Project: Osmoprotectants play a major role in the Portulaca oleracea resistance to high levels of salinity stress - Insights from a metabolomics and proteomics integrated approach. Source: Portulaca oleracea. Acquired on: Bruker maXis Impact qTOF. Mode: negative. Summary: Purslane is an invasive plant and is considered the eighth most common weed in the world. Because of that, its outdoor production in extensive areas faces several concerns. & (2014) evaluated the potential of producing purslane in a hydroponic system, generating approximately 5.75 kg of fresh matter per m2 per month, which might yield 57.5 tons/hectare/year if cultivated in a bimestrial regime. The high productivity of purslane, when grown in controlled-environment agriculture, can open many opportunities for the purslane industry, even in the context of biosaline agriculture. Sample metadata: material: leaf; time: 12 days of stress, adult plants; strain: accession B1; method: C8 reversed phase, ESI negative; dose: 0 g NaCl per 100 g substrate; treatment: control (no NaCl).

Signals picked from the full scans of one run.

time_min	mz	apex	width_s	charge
2.95	621.440	3.6e3	7	-
3.07	316.948	9.0e2	15	-
3.41	316.947	9.7e2	30	-
3.84	1019.498	1.3e3	6	-
3.86	1020.500	1.0e3	6	-
3.87	951.512	4.2e3	9	1
4.06	860.648	1.0e3	5	-
4.68	316.947	1.1e3	63	-
5.00	806.592	9.4e2	6	-
5.10	888.678	1.6e3	10	1
5.31	316.947	1.1e3	35	-
5.83	1006.523	1.5e3	11	-
5.84	937.533	5.6e3	11	-
5.87	1005.519	2.1e3	12	-
5.88	938.536	4.6e3	11	1
9.27	316.947	1.4e3	606	-
16.09	748.616	1.0e3	6	-
